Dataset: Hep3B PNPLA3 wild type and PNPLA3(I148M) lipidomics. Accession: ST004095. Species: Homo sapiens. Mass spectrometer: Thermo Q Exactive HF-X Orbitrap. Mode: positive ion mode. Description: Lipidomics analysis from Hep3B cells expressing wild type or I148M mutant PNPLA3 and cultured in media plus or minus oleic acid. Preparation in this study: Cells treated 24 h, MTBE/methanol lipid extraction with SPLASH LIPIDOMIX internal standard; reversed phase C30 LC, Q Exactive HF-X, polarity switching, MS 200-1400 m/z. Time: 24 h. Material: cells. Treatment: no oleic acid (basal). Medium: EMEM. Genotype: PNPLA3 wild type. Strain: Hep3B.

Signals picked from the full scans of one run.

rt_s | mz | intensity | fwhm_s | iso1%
1352 | 1001.9059 | 5.7e5 | 56 | -
1353 | 826.7428 | 2.7e6 | 5 | 63
1353 | 1007.8992 | 1.0e6 | 11 | 52
1355 | 996.9308 | 6.0e5 | 5 | 83
1358 | 998.8916 | 1.7e6 | 5 | 69
1360 | 946.9158 | 1.1e6 | 10 | 91
1360 | 1417.3440 | 5.8e5 | 4 | 82
1361 | 750.7122 | 2.9e6 | 6 | 51
1361 | 1483.3904 | 1.2e6 | 4 | 125
1361 | 1032.9513 | 6.8e5 | 6 | 68
1362 | 1042.9739 | 7.1e6 | 6 | 81
1362 | 981.8834 | 1.7e6 | 6 | 68
1362 | 997.8568 | 5.4e5 | 6 | -
1363 | 1263.1869 | 8.3e5 | 6 | 93
1363 | 760.6900 | 7.0e5 | 152 | -
1364 | 647.6336 | 1.8e6 | 6 | 47
1364 | 955.8665 | 1.0e6 | 6 | 69
1364 | 925.8553 | 9.4e5 | 5 | 51
1365 | 986.8846 | 5.6e5 | 34 | -
1367 | 1212.9893 | 1.8e6 | 6 | 86
1367 | 1076.0153 | 5.9e5 | 5 | 78
1368 | 894.8846 | 3.0e6 | 6 | 63
1368 | 621.6192 | 1.6e6 | 7 | 43
1368 | 1436.3100 | 1.4e6 | 5 | 126
1368 | 1066.9733 | 8.2e5 | 6 | 92
1368 | 752.7131 | 5.4e5 | 6 | -
1368 | 1457.3757 | 1.1e6 | 8 | 138
1368 | 1484.3931 | 8.2e5 | 5 | 50
1369 | 776.7279 | 1.7e6 | 5 | 63
1372 | 1021.9129 | 2.3e6 | 6 | 72
1372 | 1072.9838 | 8.8e5 | 7 | 77
1372 | 1037.8875 | 8.3e5 | 5 | 57
1372 | 211.1328 | 7.3e5 | 188 | -
1373 | 1040.9576 | 5.7e5 | 5 | 59
1374 | 802.7422 | 6.5e5 | 7 | 64
1375 | 1011.8693 | 2.0e6 | 6 | 61
1375 | 760.5834 | 9.4e5 | 186 | -
1375 | 717.6729 | 7.4e5 | 8 | 47
1376 | 995.8976 | 6.6e6 | 6 | 68
1376 | 1046.9680 | 2.6e6 | 6 | 75
1376 | 725.6878 | 1.6e6 | 131 | -
1376 | 577.5188 | 9.5e5 | 5 | 43
1376 | 637.6238 | 6.8e5 | 192 | -
1376 | 828.7580 | 6.2e5 | 6 | 76
1378 | 370.3548 | 2.3e6 | 6 | -
1378 | 1379.3280 | 1.8e6 | 5 | 103
1378 | 934.9160 | 7.5e5 | 6 | 71
1379 | 969.8823 | 4.7e6 | 6 | 68
1379 | 1020.9514 | 1.7e6 | 6 | 66
1379 | 1030.9743 | 1.5e6 | 14 | 83
1379 | 691.6604 | 1.1e6 | 8 | 57
1380 | 986.8581 | 8.9e5 | 5 | 49
1384 | 738.7126 | 7.9e5 | 6 | -
1384 | 1459.3904 | 5.5e5 | 4 | 119
1388 | 1071.0045 | 8.9e5 | 7 | 78
1390 | 1004.9581 | 4.3e6 | 8 | 73
1392 | 1331.2504 | 1.1e6 | 6 | 112
1393 | 1241.0211 | 7.8e5 | 6 | 89
1393 | 778.7440 | 1.3e6 | 7 | -
1393 | 948.9306 | 1.2e6 | 9 | 80
1394 | 978.9425 | 3.5e6 | 6 | 72
1398 | 922.9149 | 1.0e6 | 6 | 51
1399 | 1044.9896 | 2.6e6 | 16 | 79
1402 | 1492.3714 | 2.2e6 | 6 | 124
1402 | 757.6843 | 1.0e6 | 6 | 56
1402 | 1104.0454 | 9.1e5 | 6 | 83
1402 | 808.7539 | 7.9e5 | 6 | 52
1403 | 779.7403 | 1.3e6 | 7 | 49
1403 | 1470.3951 | 7.7e5 | 6 | 103
1404 | 1514.4383 | 1.1e6 | 7 | 87
1405 | 1281.0525 | 3.0e6 | 6 | 88
1405 | 1513.4374 | 6.9e5 | 5 | -
1405 | 778.7440 | 7.6e5 | 6 | -
1405 | 1023.9289 | 6.8e5 | 8 | 83
1406 | 343.1726 | 5.6e5 | 167 | -
1407 | 986.8832 | 5.6e5 | 118 | -
1411 | 997.9137 | 9.1e5 | 6 | 74
1414 | 512.3007 | 6.8e5 | 191 | -
1417 | 369.3514 | 3.5e6 | 9 | 31
1417 | 1435.3908 | 7.4e5 | 5 | 108
1422 | 766.7430 | 6.1e5 | 6 | 51
1424 | 1399.3136 | 5.8e5 | 7 | 116
1428 | 1073.0204 | 5.9e5 | 16 | 79
1433 | 1047.0045 | 9.7e5 | 15 | 72
1440 | 546.2850 | 8.1e5 | 184 | -
1442 | 1543.4843 | 4.5e6 | 5 | 121
1442 | 780.7589 | 3.1e6 | 7 | 61
1444 | 876.8010 | 1.7e6 | 4 | -
1444 | 851.7888 | 7.3e5 | 8 | -
1444 | 848.7697 | 6.9e5 | 5 | 64
1444 | 903.8189 | 5.8e5 | 11 | -
1444 | 822.7540 | 5.4e5 | 5 | 62
1448 | 1020.9876 | 9.2e5 | 8 | 77
1451 | 271.1515 | 1.8e6 | 159 | -
1459 | 877.8041 | 9.3e5 | 4 | -
1459 | 902.8169 | 8.5e5 | 4 | 72
1461 | 369.3515 | 6.1e6 | 6 | 27
1461 | 1491.4532 | 2.5e6 | 6 | 113
1461 | 754.7432 | 7.0e5 | 6 | 67
1483 | 234.0972 | 1.2e6 | 158 | -
1483 | 663.6395 | 8.0e5 | 145 | -
1487 | 369.3513 | 6.6e5 | 10 | 35
1500 | 729.6592 | 2.5e6 | 227 | -
1500 | 1027.9113 | 1.0e6 | 169 | 68
1501 | 217.1046 | 1.2e6 | 164 | -
1501 | 707.6053 | 1.2e6 | 206 | -
1501 | 441.2974 | 7.1e5 | 38 | -
1502 | 213.0870 | 1.4e6 | 4 | -
1502 | 430.9139 | 1.0e6 | 5 | -
1502 | 215.1252 | 6.2e5 | 68 | -
1503 | 226.9516 | 4.6e6 | 5 | 4
1503 | 294.9390 | 1.4e6 | 5 | -
1503 | 288.9221 | 1.3e6 | 6 | -
1503 | 362.9263 | 1.1e6 | 5 | -
1503 | 242.9256 | 8.6e5 | 5 | -
1503 | 356.9094 | 5.7e5 | 6 | -
1503 | 498.9013 | 5.7e5 | 5 | -
1504 | 249.1548 | 9.2e5 | 6 | 17
1504 | 272.9444 | 9.0e5 | 5 | 12
1504 | 220.9348 | 7.5e5 | 6 | -
1504 | 265.1323 | 6.0e5 | 13 | -
1505 | 230.1239 | 1.6e6 | 6 | 12
1507 | 760.5850 | 1.6e6 | 4 | 50
1509 | 246.1013 | 2.8e6 | 12 | 10
1509 | 205.0748 | 5.9e5 | 15 | 9
1510 | 285.2172 | 5.8e5 | 7 | 15
1511 | 227.0703 | 4.0e6 | 16 | 9
1512 | 316.0016 | 6.8e5 | 13 | 10
1518 | 208.0394 | 1.8e6 | 25 | 9
